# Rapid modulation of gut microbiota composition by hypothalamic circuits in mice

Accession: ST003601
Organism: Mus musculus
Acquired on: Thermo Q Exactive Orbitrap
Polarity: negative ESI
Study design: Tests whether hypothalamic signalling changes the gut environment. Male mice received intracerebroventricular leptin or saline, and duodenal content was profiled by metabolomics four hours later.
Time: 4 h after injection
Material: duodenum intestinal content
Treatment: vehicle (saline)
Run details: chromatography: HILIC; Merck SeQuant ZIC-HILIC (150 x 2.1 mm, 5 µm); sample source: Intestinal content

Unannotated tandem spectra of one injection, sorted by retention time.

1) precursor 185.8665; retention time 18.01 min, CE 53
```text
57.9754 (30)
61.9882 (100)
91.9902 (23)
103.0702 (18)
130.0490 (21)
139.8743 (29)
157.8846 (49)
```

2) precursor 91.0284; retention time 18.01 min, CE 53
```text
55.6825 (92)
56.4214 (94)
65.7562 (95)
77.1888 (100)
80.7411 (100)
```

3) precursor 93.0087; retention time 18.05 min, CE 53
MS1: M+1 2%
```text
53.5997 (84)
64.0862 (93)
72.7015 (89)
90.5015 (100)
```

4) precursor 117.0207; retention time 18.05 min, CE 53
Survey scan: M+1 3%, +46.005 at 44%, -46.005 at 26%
```text
73.0297 (100)
91.9918 (9)
99.0096 (9)
117.0207 (16)
```

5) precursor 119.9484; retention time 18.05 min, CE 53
```text
61.9883 (100)
86.0267 (6)
107.9339 (6)
108.8762 (6)
```

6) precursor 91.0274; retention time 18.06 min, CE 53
```text
66.0934 (80)
73.1271 (79)
78.6425 (100)
80.7053 (79)
86.1031 (93)
88.8682 (91)
```

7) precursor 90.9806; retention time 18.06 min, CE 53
```text
51.8381 (91)
59.8600 (82)
69.6143 (100)
89.3705 (88)
```

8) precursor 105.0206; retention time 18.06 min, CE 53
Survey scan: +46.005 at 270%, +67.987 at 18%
```text
59.0139 (100)
72.9933 (19)
91.9884 (26)
91.9933 (33)
105.0206 (32)
```

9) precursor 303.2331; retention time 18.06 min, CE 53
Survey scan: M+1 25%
```text
56.8352 (76)
61.3853 (74)
72.2774 (68)
142.4246 (84)
143.5887 (100)
158.1333 (81)
256.9345 (93)
```

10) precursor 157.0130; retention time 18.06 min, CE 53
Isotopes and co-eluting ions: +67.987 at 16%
```text
52.1962 (21)
89.0253 (100)
100.3112 (26)
122.7362 (26)
```

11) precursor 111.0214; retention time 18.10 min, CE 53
```text
51.7096 (17)
51.7761 (17)
59.2344 (20)
59.4117 (18)
78.9595 (48)
91.9899 (21)
111.0213 (100)
```

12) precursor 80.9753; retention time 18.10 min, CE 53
```text
63.7429 (100)
```

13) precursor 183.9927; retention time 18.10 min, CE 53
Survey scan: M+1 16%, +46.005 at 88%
```text
57.0452 (7)
57.9756 (16)
68.9958 (100)
69.9993 (45)
91.9920 (14)
112.9868 (15)
113.9903 (14)
```

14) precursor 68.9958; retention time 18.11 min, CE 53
```text
59.8904 (100)
61.0685 (83)
```

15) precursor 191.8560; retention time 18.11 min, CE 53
```text
56.0772 (11)
61.9882 (100)
91.9889 (16)
145.8636 (36)
148.0625 (15)
163.8740 (23)
```

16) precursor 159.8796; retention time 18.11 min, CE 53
```text
61.9884 (100)
91.9895 (21)
141.8693 (46)
159.8804 (36)
```

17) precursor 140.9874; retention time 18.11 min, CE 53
```text
64.0580 (93)
73.1657 (83)
91.9930 (94)
125.5353 (85)
129.0221 (100)
```

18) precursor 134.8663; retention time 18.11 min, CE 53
```text
65.0145 (49)
66.0098 (16)
87.0334 (3)
89.0251 (7)
92.0263 (100)
133.0169 (6)
134.8671 (19)
```

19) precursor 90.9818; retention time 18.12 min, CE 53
```text
53.1986 (99)
66.3777 (84)
78.8297 (100)
86.6965 (86)
```

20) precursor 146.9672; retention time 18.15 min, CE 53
```text
61.9884 (100)
```

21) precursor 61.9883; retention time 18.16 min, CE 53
```text
61.9884 (100)
```

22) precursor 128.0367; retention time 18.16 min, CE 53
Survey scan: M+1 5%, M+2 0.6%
```text
50.3907 (4)
61.1199 (4)
69.6831 (5)
71.3783 (4)
74.0488 (4)
74.0929 (4)
93.4723 (5)
103.4211 (5)
128.0370 (100)
```

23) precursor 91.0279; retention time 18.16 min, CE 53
```text
56.4819 (85)
58.2214 (74)
79.6117 (100)
86.8460 (93)
```

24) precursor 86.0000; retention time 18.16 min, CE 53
```text
52.4801 (31)
60.2415 (30)
60.4885 (31)
63.4451 (29)
67.7806 (30)
69.5069 (30)
71.0719 (35)
73.9111 (30)
78.4527 (31)
86.0003 (100)
```

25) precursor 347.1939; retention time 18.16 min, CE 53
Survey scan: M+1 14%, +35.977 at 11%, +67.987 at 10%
```text
51.8870 (89)
69.3648 (79)
69.7211 (87)
91.2491 (94)
162.6829 (96)
209.9690 (94)
240.4280 (99)
259.8071 (100)
```

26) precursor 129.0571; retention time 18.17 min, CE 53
```text
51.6559 (16)
64.4189 (21)
69.1831 (22)
84.9438 (100)
91.9880 (39)
91.9939 (40)
119.4271 (23)
```

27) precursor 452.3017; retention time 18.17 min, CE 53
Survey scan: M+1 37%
```text
50.4760 (73)
53.1730 (84)
56.4753 (65)
71.2418 (70)
73.7701 (81)
74.3056 (76)
75.7808 (86)
80.3528 (72)
81.8414 (91)
82.0282 (76)
84.5206 (76)
272.8304 (100)
292.6636 (85)
388.8484 (83)
403.5094 (96)
```

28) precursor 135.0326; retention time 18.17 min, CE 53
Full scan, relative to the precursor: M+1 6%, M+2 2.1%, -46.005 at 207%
```text
66.0179 (77)
91.9921 (78)
93.0297 (100)
121.0671 (58)
```

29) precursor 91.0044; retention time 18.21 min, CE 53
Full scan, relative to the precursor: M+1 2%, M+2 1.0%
```text
57.4974 (89)
79.1255 (100)
81.0538 (91)
83.5715 (94)
85.5439 (96)
```

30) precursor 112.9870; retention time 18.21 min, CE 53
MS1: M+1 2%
```text
68.9958 (100)
91.9903 (3)
```

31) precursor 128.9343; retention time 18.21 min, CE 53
```text
61.0036 (22)
84.9437 (100)
87.9733 (22)
91.9888 (33)
91.9936 (46)
```

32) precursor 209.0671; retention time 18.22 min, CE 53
```text
80.3525 (79)
82.5565 (71)
91.9924 (100)
119.8420 (76)
```

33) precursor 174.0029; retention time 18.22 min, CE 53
```text
55.2044 (11)
61.9884 (100)
80.5345 (11)
91.9922 (12)
93.3368 (10)
123.4183 (11)
164.8722 (12)
```

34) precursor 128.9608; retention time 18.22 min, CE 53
```text
67.3748 (27)
76.5857 (33)
84.9438 (100)
91.9929 (45)
```

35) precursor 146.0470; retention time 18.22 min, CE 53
```text
58.1662 (41)
61.9885 (100)
64.1985 (49)
```

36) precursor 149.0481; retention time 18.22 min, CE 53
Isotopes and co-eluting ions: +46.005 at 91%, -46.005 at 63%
```text
61.9884 (100)
63.9926 (59)
83.0970 (48)
134.0246 (62)
149.0479 (83)
```

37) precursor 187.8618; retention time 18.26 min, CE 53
```text
61.9883 (100)
141.8695 (63)
159.8800 (40)
187.8627 (6)
```

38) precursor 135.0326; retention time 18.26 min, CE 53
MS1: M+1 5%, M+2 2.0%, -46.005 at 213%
```text
60.0913 (2)
65.0146 (38)
66.0099 (12)
89.0252 (8)
91.9911 (4)
92.0263 (100)
93.0102 (3)
106.0297 (2)
133.0173 (3)
135.0326 (66)
```

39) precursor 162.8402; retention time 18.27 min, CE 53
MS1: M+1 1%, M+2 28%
```text
61.9883 (16)
63.0656 (4)
91.9890 (5)
162.8406 (100)
```

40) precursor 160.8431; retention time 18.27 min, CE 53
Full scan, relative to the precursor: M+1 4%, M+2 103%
```text
91.9915 (9)
123.9484 (4)
124.0596 (4)
125.0202 (5)
160.8436 (100)
```

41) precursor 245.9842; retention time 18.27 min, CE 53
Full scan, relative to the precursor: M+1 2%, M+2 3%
```text
61.1804 (3)
61.9883 (100)
91.9912 (3)
104.0408 (3)
```

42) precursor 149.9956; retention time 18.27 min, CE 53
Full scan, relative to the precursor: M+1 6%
```text
50.9900 (62)
91.9888 (100)
99.8787 (96)
129.9464 (90)
```

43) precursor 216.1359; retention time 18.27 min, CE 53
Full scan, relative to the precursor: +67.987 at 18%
```text
56.3401 (74)
70.1760 (81)
70.5173 (78)
72.0431 (67)
76.2134 (76)
111.9144 (97)
152.6099 (80)
152.7830 (85)
165.4700 (81)
172.4638 (84)
216.1362 (100)
```

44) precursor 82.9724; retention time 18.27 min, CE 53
```text
67.8569 (80)
72.6712 (100)
```

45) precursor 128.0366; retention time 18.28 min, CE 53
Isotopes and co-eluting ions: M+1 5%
```text
84.9438 (100)
91.9922 (28)
103.0997 (27)
122.8676 (25)
```

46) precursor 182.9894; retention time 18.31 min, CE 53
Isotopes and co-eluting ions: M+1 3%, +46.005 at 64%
```text
68.9959 (100)
112.9872 (23)
```

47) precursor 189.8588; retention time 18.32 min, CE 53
```text
61.9884 (100)
86.9967 (2)
143.8664 (54)
161.8771 (38)
189.8589 (3)
```

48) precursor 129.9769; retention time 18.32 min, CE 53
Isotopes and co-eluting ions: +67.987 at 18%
```text
61.9883 (100)
88.0412 (5)
91.9905 (13)
104.9322 (4)
```

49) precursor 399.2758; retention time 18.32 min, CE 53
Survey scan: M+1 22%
```text
51.1864 (72)
52.4306 (76)
55.6199 (74)
55.9003 (73)
56.5817 (74)
68.9584 (75)
70.7908 (85)
182.3482 (86)
320.4447 (100)
360.4993 (99)
```

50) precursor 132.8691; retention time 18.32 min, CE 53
```text
68.9961 (67)
71.0142 (62)
82.0230 (16)
91.9906 (35)
115.0055 (42)
120.0375 (15)
121.0632 (15)
132.8692 (100)
```

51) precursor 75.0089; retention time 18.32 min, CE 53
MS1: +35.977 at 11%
```text
67.1033 (9)
75.0092 (100)
```
